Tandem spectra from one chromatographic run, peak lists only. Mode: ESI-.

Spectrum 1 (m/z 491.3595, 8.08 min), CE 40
peak_list = [(66.3984,83),(67.8939,77),(74.3294,75),(301.8057,96),(413.4292,100)]

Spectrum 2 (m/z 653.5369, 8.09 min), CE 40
peak_list = [(59.0127,100),(93.9396,26),(237.9729,25),(242.1162,24),(268.1151,28),(277.8337,27),(301.7953,45),(491.2107,29),(492.5413,31)]

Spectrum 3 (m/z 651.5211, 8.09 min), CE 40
peak_list = [(59.0128,100),(67.8934,33),(184.7743,31),(277.0955,36),(295.2798,32),(488.5848,34)]

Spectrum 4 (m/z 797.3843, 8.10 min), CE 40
peak_list = [(61.9870,100),(315.2981,2)]

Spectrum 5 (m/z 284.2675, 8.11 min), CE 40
peak_list = [(56.5151,5),(57.8097,5),(119.9019,5),(194.9724,7),(284.2676,100)]

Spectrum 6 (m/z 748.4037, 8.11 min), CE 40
peak_list = [(61.9873,11),(68.9124,5),(197.0080,6),(301.7827,14),(367.6516,6),(423.4200,100),(439.8251,6),(473.3505,7),(748.4022,31)]

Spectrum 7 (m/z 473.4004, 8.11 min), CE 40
peak_list = [(57.0262,10),(61.0237,9),(61.9872,10),(265.8804,9),(301.7854,16),(473.3995,100)]

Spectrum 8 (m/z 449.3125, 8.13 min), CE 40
peak_list = [(74.1069,68),(80.6676,60),(95.4785,68),(96.6359,62),(110.3772,57),(246.6676,63),(255.9847,60),(301.7881,100)]

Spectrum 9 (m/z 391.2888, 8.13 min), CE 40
peak_list = [(59.0125,100),(301.7920,5)]

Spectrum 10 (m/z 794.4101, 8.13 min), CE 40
peak_list = [(59.0125,100),(68.0174,18),(69.9336,18),(76.9787,23),(88.9325,24),(301.7821,36),(340.8917,25),(347.0215,21),(361.9557,23)]

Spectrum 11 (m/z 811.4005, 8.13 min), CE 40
peak_list = [(183.8082,44),(227.8495,43),(278.0247,59),(287.1411,50),(301.7979,72),(423.4214,100)]

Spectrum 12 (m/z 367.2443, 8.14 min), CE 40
peak_list = [(86.0230,73),(99.0910,66),(124.8935,71),(280.3316,71),(301.8047,100)]

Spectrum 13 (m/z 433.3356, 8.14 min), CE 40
peak_list = [(59.0126,100),(61.9871,39),(84.0027,36),(409.9534,34)]

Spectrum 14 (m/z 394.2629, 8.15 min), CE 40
peak_list = [(54.9014,19),(59.0127,31),(61.9870,100),(190.9919,19),(301.7719,34),(320.7132,19)]

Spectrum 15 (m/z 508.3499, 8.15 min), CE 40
peak_list = [(61.9870,100),(228.1931,21),(301.8058,26),(309.8371,24),(322.9279,26)]

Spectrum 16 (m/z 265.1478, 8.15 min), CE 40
peak_list = [(52.6031,6),(55.1988,5),(61.6821,5),(68.8027,5),(74.6891,5),(79.0428,5),(81.2406,5),(84.5090,5),(95.8431,6),(96.9588,91),(201.7271,5),(265.1480,100)]

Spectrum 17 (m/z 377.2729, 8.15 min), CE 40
peak_list = [(63.2424,48),(79.5158,42),(81.6699,47),(98.1980,45),(133.3320,50),(163.2558,49),(192.8841,48),(198.1231,46),(267.6202,45),(268.6767,44),(301.7731,100)]

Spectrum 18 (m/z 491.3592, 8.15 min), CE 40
peak_list = [(52.0015,77),(61.9872,63),(97.0734,69),(231.2156,72),(301.7839,100),(318.7632,87)]

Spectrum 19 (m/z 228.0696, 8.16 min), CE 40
peak_list = [(57.0333,12),(68.9724,9),(92.0496,25),(106.0059,9),(141.0005,30),(156.0117,100),(200.8115,10),(228.0692,95)]

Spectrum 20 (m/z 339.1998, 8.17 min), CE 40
peak_list = [(183.0115,45),(216.0099,7),(225.8465,6),(301.8044,27),(339.2000,100)]

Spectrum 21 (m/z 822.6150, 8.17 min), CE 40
peak_list = [(61.9870,100),(100.8894,7),(108.4887,7),(207.3977,8),(608.6202,8)]

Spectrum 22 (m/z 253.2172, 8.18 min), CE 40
peak_list = [(152.0764,1),(253.2172,100)]

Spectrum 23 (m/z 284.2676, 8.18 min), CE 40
peak_list = [(50.0761,6),(68.0939,5),(80.9340,5),(284.2671,100)]

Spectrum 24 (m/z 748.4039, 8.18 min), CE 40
peak_list = [(423.4206,100),(748.4027,39)]

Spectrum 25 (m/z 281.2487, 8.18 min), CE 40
peak_list = [(70.3104,1),(281.2485,100)]

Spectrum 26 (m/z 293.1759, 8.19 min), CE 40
peak_list = [(71.0123,10),(96.9587,33),(136.0883,19),(177.0912,9),(192.1150,17),(193.1590,49),(205.1219,11),(218.8210,8),(220.1458,46),(221.1540,100),(236.1049,67),(249.1849,20),(273.1844,8),(293.1778,61)]

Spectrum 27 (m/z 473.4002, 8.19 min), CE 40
peak_list = [(57.9926,9),(61.9871,23),(69.0778,8),(295.9847,10),(301.7893,21),(328.1379,11),(431.5168,9),(473.3996,100)]

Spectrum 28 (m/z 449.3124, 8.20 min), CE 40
peak_list = [(50.9849,71),(59.9998,86),(62.9055,77),(62.9191,65),(73.9163,73),(98.8691,73),(102.0171,66),(103.9829,66),(105.8996,70),(109.8612,67),(133.9084,75),(136.9322,68),(146.1537,66),(152.9614,68),(154.8843,69),(171.0012,66),(178.9710,67),(179.9603,80),(201.0732,68),(209.1109,75),(235.9652,100),(250.1996,78),(286.9680,75),(303.0027,83),(309.7443,76),(350.0226,68),(357.3716,83),(357.7775,84),(359.8282,82),(366.3602,78),(374.2502,84),(380.9727,71),(398.1252,72),(401.3387,75),(402.6539,68),(425.8868,75)]

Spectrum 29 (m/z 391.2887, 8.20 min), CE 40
peak_list = [(59.0125,100),(331.2686,2)]

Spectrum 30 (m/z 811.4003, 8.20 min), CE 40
peak_list = [(61.9871,100),(301.7711,81),(301.8098,74),(313.0710,47),(404.2372,45),(413.4578,42),(423.4200,89),(748.3991,72)]

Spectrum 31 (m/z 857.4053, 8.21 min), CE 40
peak_list = [(61.9871,100),(221.2425,8),(301.8030,9),(304.3056,6),(476.6806,7),(504.3895,8)]

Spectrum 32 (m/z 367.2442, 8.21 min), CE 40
peak_list = [(125.9984,37),(141.9621,37),(301.7515,30),(301.7993,100)]

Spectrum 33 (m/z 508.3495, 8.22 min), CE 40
peak_list = [(54.9833,19),(61.9869,100),(80.9848,20),(301.7896,55),(488.3963,20)]

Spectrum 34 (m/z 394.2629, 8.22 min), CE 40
peak_list = [(59.0126,28),(61.9870,100),(252.9256,15),(301.7924,33)]

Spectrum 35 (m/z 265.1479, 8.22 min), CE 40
peak_list = [(67.8891,5),(72.6786,6),(83.1470,6),(89.4865,5),(96.9589,100),(265.1482,96)]

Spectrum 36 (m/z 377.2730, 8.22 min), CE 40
peak_list = [(103.9140,45),(252.6836,44),(268.1002,42),(301.7973,100)]

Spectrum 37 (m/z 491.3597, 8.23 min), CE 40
peak_list = [(86.0633,78),(129.8573,85),(160.8128,96),(166.0356,79),(208.1082,100),(243.7905,90),(409.2415,90),(479.5395,96)]

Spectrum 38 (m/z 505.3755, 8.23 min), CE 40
peak_list = [(59.0126,100),(70.9458,5),(141.0703,6),(301.8035,12)]

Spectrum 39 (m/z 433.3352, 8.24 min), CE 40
peak_list = [(59.0128,100),(82.0403,27),(281.0521,29),(301.7703,31),(301.8065,31)]

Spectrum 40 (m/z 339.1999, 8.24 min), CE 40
peak_list = [(82.0356,7),(183.0112,43),(301.7862,13),(335.2545,6),(339.2003,100)]

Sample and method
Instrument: Thermo Q Exactive HF hybrid Orbitrap
Study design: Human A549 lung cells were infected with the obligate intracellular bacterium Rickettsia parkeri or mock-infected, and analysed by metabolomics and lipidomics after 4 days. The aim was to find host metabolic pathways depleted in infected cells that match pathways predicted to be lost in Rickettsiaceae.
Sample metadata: run type: blank
Dataset: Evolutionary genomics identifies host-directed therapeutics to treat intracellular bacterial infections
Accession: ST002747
